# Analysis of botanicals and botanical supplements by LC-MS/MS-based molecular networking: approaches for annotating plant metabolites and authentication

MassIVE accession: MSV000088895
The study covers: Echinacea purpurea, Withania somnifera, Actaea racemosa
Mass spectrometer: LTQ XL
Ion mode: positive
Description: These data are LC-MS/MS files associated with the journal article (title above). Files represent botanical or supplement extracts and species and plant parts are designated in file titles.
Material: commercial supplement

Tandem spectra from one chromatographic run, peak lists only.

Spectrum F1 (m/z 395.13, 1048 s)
138.99	14
142.95	42
166.98	90
169.03	15
185.00	47
223.03	11
225.04	11
243.07	20
261.13	11
293.17	10
301.13	100
307.28	20
319.19	13
323.39	9
335.12	29
337.23	18
359.09	21
377.20	34

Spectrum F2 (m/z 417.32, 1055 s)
139.05	27
166.98	100
196.98	13
206.94	33
225.02	93
227.11	35
243.21	34
259.12	12
283.07	34
285.12	18
297.40	16
299.12	14
329.13	16
341.25	27
357.19	13
381.10	19
399.13	53
417.18	31

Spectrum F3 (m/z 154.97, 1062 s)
86.91	6
94.89	90
96.92	21
99.00	3
108.89	10
110.92	4
112.98	5
113.86	21
123.00	11
124.93	100
126.26	6
126.93	58
134.50	4
136.86	31
155.01	6

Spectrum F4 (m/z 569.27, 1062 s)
167.04	14
225.12	21
253.11	12
282.90	15
301.16	12
323.30	11
337.09	12
341.33	13
359.17	55
417.30	73
439.15	12
475.26	100
509.34	11
511.14	21
523.39	11
533.24	37
551.10	11
569.42	16

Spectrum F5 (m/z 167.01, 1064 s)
80.78	100
92.92	9
94.82	6
96.92	6
106.93	12
108.92	72
110.86	5
120.86	32
122.99	11
124.96	23
125.87	50
138.92	88
146.12	3
148.98	38

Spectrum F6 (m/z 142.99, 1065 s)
56.92	11
84.85	100
101.85	21
122.25	3
125.02	6

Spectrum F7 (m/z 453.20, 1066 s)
138.95	11
142.88	14
166.89	56
184.93	10
193.05	8
206.98	7
216.95	12
225.04	24
234.97	9
243.08	22
261.08	7
283.06	7
301.00	36
319.19	6
359.17	100
365.29	8
417.21	20
435.27	7

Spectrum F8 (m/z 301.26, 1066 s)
126.92	4
138.93	8
148.93	3
166.95	13
184.89	21
225.12	15
240.19	100
243.10	4

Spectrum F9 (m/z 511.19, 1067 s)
167.00	26
185.01	9
225.06	19
243.09	14
283.04	15
301.14	44
337.22	6
341.00	5
359.23	48
377.22	6
379.19	5
397.21	4
417.33	100
423.28	6
451.32	8
453.24	8
475.26	14
493.15	4

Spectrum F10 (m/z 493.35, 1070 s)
190.90	11
209.03	7
214.18	10
219.16	11
224.92	7
317.34	7
319.23	8
321.24	9
371.09	7
405.32	23
408.55	8
419.30	7
421.12	7
431.40	10
433.25	36
435.28	24
449.21	21
475.26	100

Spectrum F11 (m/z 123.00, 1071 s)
80.97	9
81.79	100
94.95	12
102.31	6
122.94	35

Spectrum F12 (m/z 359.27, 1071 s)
108.86	17
110.81	3
114.96	7
116.86	5
126.95	18
138.88	28
148.97	6
150.97	3
166.91	100
185.00	6
207.06	6
224.97	61
227.15	30
243.11	21
283.17	14
298.23	5
341.26	9
